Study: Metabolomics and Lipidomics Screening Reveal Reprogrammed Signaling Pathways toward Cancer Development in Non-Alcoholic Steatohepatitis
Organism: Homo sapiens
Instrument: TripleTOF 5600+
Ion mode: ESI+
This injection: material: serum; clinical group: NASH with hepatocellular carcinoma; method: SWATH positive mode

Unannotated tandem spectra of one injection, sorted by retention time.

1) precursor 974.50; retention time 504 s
950.556(30)
951.054(42)
951.537(44)
952.050(22)
952.524(25)
953.074(22)
953.528(26)
955.558(21)
956.537(22)
957.538(62)
958.027(53)
958.532(64)
959.036(34)
959.548(100)
960.071(27)
960.542(68)
961.095(19)
961.524(46)
962.565(26)
965.540(34)
966.029(30)
966.332(34)
966.539(35)
967.046(20)
967.325(25)
969.548(23)
971.558(32)
972.569(22)

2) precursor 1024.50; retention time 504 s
983.583(20)
984.089(23)
984.615(22)
989.597(25)
1001.084(21)
1001.591(21)
1002.584(27)
1004.594(22)
1005.075(61)
1005.571(100)
1006.084(54)
1006.582(48)
1007.073(33)
1008.558(26)
1010.599(49)
1012.102(22)
1012.570(24)
1013.069(48)
1013.566(81)
1014.084(53)
1014.569(49)
1015.079(25)
1015.587(44)
1016.602(27)
1021.065(30)
1021.598(26)
1022.079(40)
1022.550(44)

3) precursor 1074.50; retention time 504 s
953.367(5)
1039.132(6)
1053.559(5)
1054.625(18)
1055.629(9)
1056.622(6)
1057.614(7)
1058.408(100)
1059.405(64)
1060.412(24)
1060.628(5)
1061.114(6)
1061.408(5)
1061.625(5)
1062.112(5)
1068.620(6)
1069.091(5)
1069.607(6)
1070.124(7)
1070.602(14)
1070.786(7)
1071.043(17)
1071.294(16)
1071.548(18)
1071.638(5)
1071.792(14)
1072.044(6)
1072.574(5)

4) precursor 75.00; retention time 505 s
51.009(2)
53.001(3)
53.038(9)
55.055(14)
58.029(3)
58.877(3)
59.049(100)
60.048(8)
60.079(4)
61.036(9)
69.042(11)
70.064(9)
71.056(3)
72.081(5)

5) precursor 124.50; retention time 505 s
55.055(14)
56.050(9)
58.066(53)
59.050(42)
59.073(26)
60.053(10)
61.039(9)
65.038(18)
67.055(9)
70.067(22)
72.081(15)
73.065(31)
77.040(9)
81.072(13)
84.044(12)
91.057(10)
93.054(11)
97.067(8)
103.056(12)
106.069(10)
108.085(16)
109.010(8)
111.080(13)
114.093(11)
115.055(17)
118.088(100)
121.031(19)
122.100(12)

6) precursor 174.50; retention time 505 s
55.055(26)
58.066(35)
65.040(29)
67.055(32)
77.040(42)
79.053(33)
81.071(37)
91.055(55)
103.043(38)
107.050(59)
117.064(29)
120.080(30)
121.083(26)
128.061(30)
129.071(26)
130.068(31)
131.069(35)
133.069(41)
135.045(54)
141.068(29)
143.073(34)
145.070(29)
149.026(75)
160.101(26)
162.115(100)
163.040(52)
169.086(33)
172.114(28)

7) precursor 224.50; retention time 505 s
55.054(13)
57.068(12)
77.038(15)
91.055(22)
93.067(24)
104.999(66)
105.071(15)
107.082(16)
115.054(24)
119.081(14)
121.027(20)
121.100(15)
122.066(13)
129.069(17)
141.001(12)
144.076(13)
149.022(100)
155.070(19)
159.065(13)
161.060(43)
165.059(29)
177.126(23)
189.076(15)
204.140(13)
205.157(72)
219.176(17)
220.180(17)
222.116(13)

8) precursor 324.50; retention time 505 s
69.034(11)
87.043(17)
89.059(88)
133.085(100)
155.071(16)
155.097(11)
175.096(14)
177.111(52)
199.123(14)
219.123(26)
221.140(17)
227.119(10)
241.135(15)
255.113(15)
265.165(11)
273.120(36)
274.117(15)
287.138(11)
296.181(75)
296.685(20)
297.186(15)
301.137(22)
304.697(12)
305.155(12)
315.131(42)
316.179(90)
316.681(22)
317.180(14)

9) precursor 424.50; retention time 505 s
89.060(76)
133.088(80)
177.113(38)
195.120(26)
207.032(30)
221.086(33)
239.150(22)
283.183(25)
305.157(23)
385.146(23)
390.224(26)
391.228(40)
396.757(39)
397.253(28)
399.261(45)
405.762(55)
406.263(25)
407.182(23)
409.195(27)
411.734(36)
412.757(24)
413.239(100)
413.741(32)
415.267(72)
416.261(31)
421.159(25)
421.751(40)
422.246(50)

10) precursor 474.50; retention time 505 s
89.060(21)
133.086(43)
177.111(19)
221.084(24)
267.120(20)
341.016(63)
342.018(18)
343.017(23)
369.119(24)
429.084(45)
430.087(27)
435.251(21)
445.121(55)
446.126(32)
447.114(22)
452.291(34)
452.791(27)
453.206(38)
453.340(22)
455.253(25)
457.266(19)
459.284(64)
460.278(23)
461.293(100)
461.795(59)
462.293(37)
468.297(20)
472.283(32)

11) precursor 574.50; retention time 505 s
89.061(17)
131.071(4)
133.087(39)
134.090(4)
175.097(4)
177.113(24)
221.140(9)
265.166(6)
309.194(5)
353.220(4)
503.303(7)
543.303(11)
544.306(4)
547.335(100)
548.339(37)
549.340(10)
560.331(14)
561.324(6)
562.342(5)
564.360(99)
565.364(59)
566.363(19)
567.368(5)
569.318(49)
570.322(16)
571.349(4)
572.357(9)
572.864(4)

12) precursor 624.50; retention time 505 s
89.060(13)
131.072(6)
133.087(44)
134.091(7)
155.072(5)
175.098(6)
177.113(33)
221.140(12)
265.166(8)
309.193(7)
353.218(6)
547.337(7)
587.330(40)
588.334(11)
591.360(100)
592.367(87)
593.366(13)
604.356(38)
605.361(16)
606.364(5)
608.385(97)
609.390(70)
610.391(33)
611.397(8)
613.346(51)
614.350(15)
615.340(7)
620.887(6)

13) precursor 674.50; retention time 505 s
489.229(2)
633.363(3)
650.396(8)
650.739(4)
651.069(2)
651.392(4)
652.376(2)
653.335(18)
654.340(7)
655.281(4)
655.398(2)
655.743(3)
656.070(3)
656.404(2)
662.360(3)
663.388(3)
669.308(100)
670.314(31)
671.313(16)
672.317(6)

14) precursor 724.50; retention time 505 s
696.422(29)
697.426(50)
697.928(24)
700.420(30)
701.411(35)
701.779(25)
704.420(33)
705.419(57)
705.924(25)
706.409(36)
707.408(36)
708.409(28)
709.410(27)
709.772(24)
710.422(47)
711.417(28)
712.424(31)
713.334(100)
713.417(40)
714.341(37)
714.410(30)
714.761(25)
716.401(48)
718.428(36)
719.410(38)
720.409(32)
721.418(62)
722.415(39)

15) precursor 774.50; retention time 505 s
751.423(47)
752.442(53)
752.958(77)
753.464(81)
753.954(48)
754.456(30)
757.361(62)
757.715(46)
758.045(57)
758.384(70)
760.462(46)
760.952(54)
761.462(100)
761.806(36)
761.952(34)
762.135(38)
762.463(53)
763.441(29)
764.443(35)
766.463(60)
766.799(62)
767.134(64)
767.469(73)
768.452(43)
769.442(35)
771.454(36)
771.947(32)
772.446(38)

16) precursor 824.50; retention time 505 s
787.489(31)
793.491(36)
794.491(36)
798.488(24)
799.492(26)
800.481(33)
803.494(24)
803.826(39)
804.160(37)
804.484(36)
805.474(24)
807.488(35)
807.988(28)
808.497(100)
808.830(30)
808.997(76)
809.499(64)
810.508(79)
811.505(52)
812.491(40)
815.995(22)
816.497(81)
816.998(52)
817.488(45)
817.994(23)
818.477(25)
819.409(34)
822.430(31)

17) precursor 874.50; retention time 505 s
843.028(23)
843.529(27)
849.521(25)
850.024(18)
850.517(32)
854.486(22)
855.010(20)
855.515(18)
856.496(21)
857.244(22)
857.450(30)
858.488(19)
860.488(27)
861.487(19)
862.488(27)
863.020(18)
863.430(58)
863.523(21)
864.032(77)
864.532(100)
865.034(47)
865.530(27)
870.526(22)
871.043(20)
871.529(18)
872.028(70)
872.535(68)
874.513(19)

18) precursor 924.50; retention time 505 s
839.331(29)
898.549(26)
901.517(29)
901.998(47)
902.509(54)
903.009(46)
903.503(55)
904.000(27)
904.534(39)
905.530(51)
906.048(26)
907.449(37)
910.517(38)
911.022(37)
913.530(34)
914.550(26)
915.532(32)
916.525(30)
917.515(28)
918.540(45)
919.063(26)
919.566(100)
920.073(96)
920.462(29)
920.561(64)
921.068(34)
921.446(31)
921.568(58)

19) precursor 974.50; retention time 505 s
950.550(38)
951.057(37)
951.510(49)
952.059(17)
952.525(33)
953.570(19)
954.067(18)
954.555(27)
955.543(19)
956.560(19)
957.538(62)
958.034(38)
958.537(62)
959.041(36)
959.544(100)
960.548(57)
961.079(23)
961.550(43)
962.567(21)
964.539(21)
965.537(29)
966.348(58)
966.531(31)
967.337(27)
967.543(19)
968.517(19)
970.590(16)
971.542(18)

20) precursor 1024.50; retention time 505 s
975.092(45)
975.601(57)
976.097(34)
983.587(100)
984.091(51)
984.602(40)
994.083(39)
994.585(52)
1001.571(63)
1002.095(39)
1002.572(43)
1004.602(43)
1005.075(71)
1005.582(62)
1006.077(63)
1006.578(53)
1007.080(45)
1009.575(40)
1013.067(82)
1013.567(64)
1014.085(93)
1014.579(65)
1016.602(42)
1017.612(36)
1019.573(36)
1021.563(61)
1022.070(55)
1022.591(36)

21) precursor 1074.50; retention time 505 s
953.366(6)
1038.626(5)
1039.128(5)
1052.613(5)
1054.615(15)
1055.615(10)
1056.108(5)
1056.613(7)
1058.404(100)
1059.408(60)
1060.404(29)
1061.100(6)
1061.397(8)
1061.625(4)
1062.127(6)
1066.558(5)
1067.558(7)
1068.621(8)
1069.107(5)
1069.599(6)
1070.610(14)
1070.790(6)
1071.045(15)
1071.287(23)
1071.537(24)
1071.790(9)
1072.046(6)
1072.602(5)

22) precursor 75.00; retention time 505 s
53.003(17)
53.040(7)
54.002(4)
55.055(8)
56.048(5)
56.969(3)
57.038(4)
58.029(4)
59.051(100)
60.046(6)
60.055(2)
60.083(2)
61.040(16)
62.930(4)
62.999(4)
65.036(3)
69.045(30)
70.066(8)
72.077(6)
72.996(2)

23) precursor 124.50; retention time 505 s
55.055(14)
58.066(68)
59.050(31)
59.073(20)
65.040(20)
66.044(6)
70.067(15)
72.081(33)
73.065(24)
77.041(17)
79.056(7)
81.069(8)
88.075(7)
91.056(9)
93.037(7)
93.056(6)
107.075(12)
108.079(8)
109.012(6)
109.072(6)
110.065(6)
115.077(9)
118.088(100)
119.090(7)
120.084(10)
121.029(13)
121.088(10)
122.095(16)

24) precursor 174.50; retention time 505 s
55.054(17)
59.048(18)
77.038(18)
84.957(27)
91.053(23)
93.064(23)
103.045(17)
105.070(32)
107.046(19)
107.083(19)
118.086(18)
120.078(21)
121.102(17)
128.060(18)
129.067(23)
130.066(32)
133.064(19)
135.042(56)
135.116(21)
143.069(17)
146.069(17)
149.021(100)
153.089(18)
158.097(26)
162.112(66)
163.039(32)
170.094(35)
171.104(24)

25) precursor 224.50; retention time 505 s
57.069(13)
91.054(15)
93.070(16)
103.057(11)
104.999(29)
105.067(11)
111.116(17)
115.054(13)
117.067(15)
129.069(23)
131.081(12)
133.099(12)
145.103(22)
149.022(81)
149.131(11)
159.065(32)
161.062(34)
165.053(21)
173.082(12)
177.052(11)
199.099(20)
203.144(16)
204.102(12)
205.157(100)
212.149(12)
214.088(12)
219.171(30)
220.180(41)

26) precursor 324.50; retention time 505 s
69.035(10)
73.029(12)
87.046(13)
89.061(97)
124.082(9)
133.087(100)
134.091(9)
155.073(13)
155.100(11)
173.083(8)
175.099(10)
177.114(47)
199.128(10)
219.124(13)
221.138(16)
265.168(11)
273.125(13)
274.123(10)
283.173(10)
287.144(13)
296.186(78)
296.688(26)
297.189(10)
304.699(14)
315.139(20)
316.185(52)
316.685(14)
317.125(10)

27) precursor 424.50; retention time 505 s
87.044(22)
89.060(44)
133.087(77)
177.111(27)
185.118(20)
195.122(25)
283.178(26)
295.107(21)
371.236(24)
391.226(41)
396.755(28)
397.255(21)
399.256(31)
405.759(53)
406.268(31)
407.170(30)
411.222(29)
411.723(28)
413.240(89)
413.746(25)
414.244(36)
415.259(100)
416.258(33)
417.268(23)
419.130(21)
419.225(32)
421.749(41)
422.254(27)

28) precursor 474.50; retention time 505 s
86.059(35)
89.059(50)
112.075(26)
133.085(62)
147.065(32)
195.117(27)
207.030(25)
221.084(24)
281.052(24)
341.018(81)
342.018(24)
369.121(29)
429.090(53)
430.091(33)
445.119(44)
446.126(36)
447.122(29)
452.284(41)
453.212(30)
453.340(23)
455.255(27)
459.280(77)
460.293(35)
461.293(100)
461.797(43)
462.294(29)
467.214(30)
472.283(30)

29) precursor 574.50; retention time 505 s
89.059(16)
133.086(35)
134.089(4)
175.097(4)
177.113(22)
221.139(8)
265.166(6)
309.192(6)
353.221(5)
459.280(5)
503.307(6)
543.306(11)
547.334(97)
548.338(34)
549.338(11)
560.332(12)
561.328(6)
562.348(5)
563.353(4)
564.360(100)
565.364(63)
566.364(23)
567.368(6)
569.319(38)
570.326(11)
571.347(8)
572.364(11)
572.863(6)

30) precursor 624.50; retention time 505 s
89.060(13)
131.071(6)
133.086(42)
134.090(5)
175.096(7)
177.112(33)
178.115(5)
221.139(13)
265.167(9)
309.191(7)
353.217(6)
503.306(5)
547.332(8)
587.329(26)
588.333(11)
591.358(100)
592.362(56)
593.366(12)
604.353(31)
605.358(12)
608.383(94)
609.388(72)
610.390(35)
611.388(8)
613.343(61)
613.712(6)
614.347(17)
615.345(6)

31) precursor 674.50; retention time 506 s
175.108(3)
289.153(4)
418.195(4)
489.236(7)
602.309(3)
633.365(3)
650.393(9)
650.739(4)
651.070(3)
651.393(4)
652.397(2)
653.339(19)
654.343(8)
655.284(8)
655.387(4)
655.780(9)
656.070(4)
656.288(4)
656.405(3)
662.361(3)
663.398(2)
666.274(4)
666.775(3)
668.390(3)
669.310(100)
670.315(33)
671.316(17)
672.315(6)

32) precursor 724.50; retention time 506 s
645.333(20)
693.089(20)
693.421(18)
696.415(19)
697.423(28)
697.920(23)
698.425(18)
700.424(25)
701.416(24)
702.409(19)
704.421(23)
705.419(38)
705.922(19)
706.405(29)
707.408(24)
708.411(25)
710.431(25)
711.431(22)
712.429(20)
713.330(100)
714.341(45)
715.403(31)
719.405(35)
720.425(18)
721.419(34)
721.774(17)
722.415(25)

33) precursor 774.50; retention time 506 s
751.439(53)
752.446(39)
752.963(63)
753.463(56)
753.955(34)
754.452(25)
755.437(26)
757.362(100)
757.718(50)
758.051(38)
758.379(69)
759.375(28)
760.470(28)
760.962(46)
761.465(78)
761.800(39)
761.951(22)
762.136(32)
762.458(43)
763.433(26)
764.441(35)
766.462(41)
766.799(52)
767.136(62)
767.467(57)
769.439(34)
771.947(24)
772.451(28)

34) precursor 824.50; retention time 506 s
793.492(30)
793.992(27)
794.484(27)
803.490(34)
803.826(40)
804.163(41)
804.490(52)
805.472(27)
806.475(33)
807.489(45)
807.996(30)
808.503(100)
808.830(36)
809.003(83)
809.499(62)
809.994(30)
810.500(78)
811.511(44)
812.480(35)
814.481(27)
815.499(38)
816.493(61)
816.999(54)
817.488(48)
818.484(30)
819.478(30)
820.477(28)
822.453(50)

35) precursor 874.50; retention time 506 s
843.019(24)
843.532(25)
849.526(23)
850.515(29)
851.502(29)
853.485(24)
854.460(39)
854.988(26)
855.482(46)
855.993(23)
856.500(35)
858.011(22)
860.485(30)
862.486(40)
863.016(24)
863.454(99)
864.031(75)
864.527(100)
865.034(62)
865.445(23)
865.532(30)
866.500(26)
868.497(24)
870.513(33)
871.531(28)
872.025(64)
872.528(86)
874.488(26)

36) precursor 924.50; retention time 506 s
901.527(25)
901.996(56)
902.504(69)
903.001(41)
903.509(48)
904.014(38)
905.517(53)
907.456(84)
908.459(40)
909.505(29)
910.002(27)
910.506(39)
911.007(32)
911.519(46)
914.549(30)
915.534(30)
916.507(29)
917.532(25)
918.546(35)
919.564(100)
920.071(91)
920.447(26)
920.565(82)
921.071(27)
921.441(70)
921.564(64)
922.458(27)
922.574(43)

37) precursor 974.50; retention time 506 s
939.546(17)
946.560(16)
950.552(28)
951.046(32)
951.521(57)
952.046(16)
952.519(35)
953.554(46)
954.081(18)
957.543(59)
958.032(53)
958.531(66)
959.036(45)
959.536(100)
960.053(15)
960.542(46)
961.562(41)
964.538(17)
965.540(33)
966.047(31)
966.346(47)
966.553(29)
967.052(19)
967.356(21)
968.530(18)
969.539(16)
971.562(18)
972.557(19)

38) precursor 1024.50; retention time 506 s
975.605(51)
983.606(76)
984.111(48)
984.617(37)
990.618(36)
994.070(48)
994.596(38)
1001.089(35)
1001.585(51)
1002.088(41)
1002.596(55)
1005.071(60)
1005.585(69)
1006.092(79)
1006.593(58)
1007.596(33)
1008.590(32)
1009.598(38)
1013.075(58)
1013.569(100)
1014.069(84)
1014.597(50)
1015.071(33)
1015.592(43)
1021.072(43)
1021.425(45)
1021.591(53)
1022.071(36)

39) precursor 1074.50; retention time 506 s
1039.139(5)
1050.485(7)
1051.484(14)
1053.887(6)
1054.609(17)
1055.609(12)
1056.634(10)
1057.574(10)
1058.412(100)
1059.415(66)
1060.411(31)
1060.612(7)
1061.124(10)
1061.415(8)
1061.622(8)
1062.132(8)
1063.607(6)
1066.576(5)
1068.617(7)
1069.110(6)
1069.615(12)
1070.110(6)
1070.607(17)
1071.053(14)
1071.294(18)
1071.542(22)
1071.801(10)
1072.057(6)

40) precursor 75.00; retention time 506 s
51.023(3)
53.002(17)
53.039(6)
55.051(7)
59.050(100)
60.050(10)
60.082(4)
61.028(3)
61.040(10)
65.038(8)
67.056(5)
69.044(21)
70.065(3)
72.082(9)

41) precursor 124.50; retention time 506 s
55.055(12)
58.066(72)
59.050(41)
59.074(18)
65.039(21)
66.044(7)
69.036(6)
69.072(8)
70.067(23)
72.083(14)
73.066(25)
77.041(14)
79.054(14)
81.070(10)
84.045(7)
89.063(7)
91.055(14)
93.036(8)
93.064(15)
106.062(7)
107.075(19)
109.013(12)
114.093(7)
118.087(100)
119.088(10)
120.060(6)
121.027(16)
122.094(15)

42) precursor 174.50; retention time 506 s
55.053(22)
70.064(21)
73.065(30)
77.037(26)
81.069(23)
91.053(38)
93.063(20)
115.052(20)
118.080(23)
120.080(25)
128.060(21)
130.066(49)
131.082(22)
133.100(24)
135.042(55)
135.105(38)
142.078(23)
143.073(20)
144.072(21)
149.023(100)
150.027(20)
151.108(20)
157.089(34)
162.032(22)
162.112(91)
163.037(45)
170.096(20)
171.147(19)

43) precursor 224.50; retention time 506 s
57.069(15)
77.038(17)
91.055(28)
93.067(36)
104.999(61)
111.116(15)
119.049(23)
121.063(23)
129.068(23)
145.100(16)
149.022(100)
158.029(20)
159.066(41)
161.064(43)
163.076(17)
165.053(33)
177.052(28)
177.126(15)
195.134(15)
205.158(76)
206.164(30)
207.174(16)
211.130(18)
214.088(26)
217.102(25)
219.176(24)
220.180(38)
222.111(30)

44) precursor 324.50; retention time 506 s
73.029(9)
87.044(15)
89.060(75)
133.088(82)
134.091(9)
155.101(13)
177.113(49)
199.126(14)
219.124(9)
221.140(25)
241.140(15)
263.152(9)
265.168(15)
273.125(13)
283.179(12)
296.186(100)
296.686(38)
297.192(13)
301.144(10)
304.240(9)
304.699(19)
305.160(12)
305.199(9)
307.177(12)
315.140(31)
316.183(77)
316.686(31)
317.182(9)

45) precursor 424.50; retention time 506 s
86.059(22)
89.059(49)
133.085(100)
175.098(24)
177.110(56)
195.120(27)
199.096(23)
207.031(26)
221.084(20)
371.232(25)
391.222(27)
396.753(28)
397.246(24)
399.250(36)
405.761(50)
406.268(27)
407.171(22)
409.192(46)
411.724(26)
412.216(31)
413.239(87)
413.743(24)
415.253(80)
416.259(28)
420.232(25)
421.150(23)
421.748(25)
422.238(28)

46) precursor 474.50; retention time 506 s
89.059(22)
133.087(39)
147.066(26)
177.111(22)
221.086(24)
281.051(22)
295.107(23)
341.019(54)
342.016(20)
343.017(19)
429.088(34)
430.090(28)
435.255(34)
443.768(29)
445.115(61)
446.118(31)
447.119(20)
451.201(19)
452.288(38)
453.340(25)
455.256(29)
457.266(24)
459.284(70)
460.283(32)
461.295(100)
461.793(65)
462.297(21)
472.278(30)

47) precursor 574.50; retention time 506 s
89.059(15)
133.086(37)
175.099(5)
177.114(23)
221.139(8)
265.165(6)
309.193(5)
353.219(4)
459.278(4)
503.304(6)
543.304(13)
544.309(5)
547.333(94)
548.337(37)
549.343(10)
560.328(13)
561.332(7)
562.347(5)
563.352(5)
564.359(100)
565.363(63)
566.366(25)
567.360(6)
569.317(41)
570.326(14)
571.345(9)
572.360(10)
572.866(8)

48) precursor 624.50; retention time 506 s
89.059(13)
131.070(6)
133.085(39)
134.089(6)
175.097(6)
177.112(34)
178.116(5)
221.138(12)
265.166(9)
309.193(7)
353.217(6)
397.245(5)
503.308(5)
547.333(7)
587.329(26)
588.335(8)
591.359(100)
592.364(57)
593.362(15)
604.356(27)
605.361(11)
608.385(87)
609.390(66)
610.392(34)
611.391(8)
613.345(64)
614.349(20)
615.350(7)

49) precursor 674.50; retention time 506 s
175.109(4)
289.151(6)
418.196(6)
489.234(11)
490.236(3)
561.181(4)
602.320(4)
633.360(4)
646.278(3)
650.394(8)
650.737(4)
651.073(3)
651.395(4)
653.338(18)
654.343(7)
655.284(16)
655.781(12)
656.069(3)
656.287(5)
656.405(4)
656.752(3)
662.373(4)
666.273(8)
666.776(6)
669.311(100)
670.316(33)
671.312(17)
672.318(6)

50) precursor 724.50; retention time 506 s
696.425(21)
697.431(39)
697.928(20)
700.419(27)
701.415(33)
702.415(22)
704.420(29)
705.421(44)
705.924(23)
706.408(27)
707.406(24)
708.404(29)
709.771(20)
710.424(30)
711.434(25)
712.424(27)
713.338(100)
713.421(32)
714.350(45)
715.340(23)
715.411(26)
717.410(20)
719.415(52)
720.418(27)
721.419(49)
722.416(33)

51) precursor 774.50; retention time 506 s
751.437(32)
751.953(22)
752.453(33)
752.962(44)
753.464(49)
753.964(24)
754.449(24)
757.369(100)
757.720(28)
758.052(33)
758.376(58)
759.383(40)
760.463(21)
760.800(19)
760.966(29)
761.470(51)
761.809(32)
762.140(27)
762.465(31)
763.439(21)
765.454(21)
766.468(36)
766.803(40)
767.139(45)
767.470(50)
767.800(21)
768.456(22)
772.451(21)
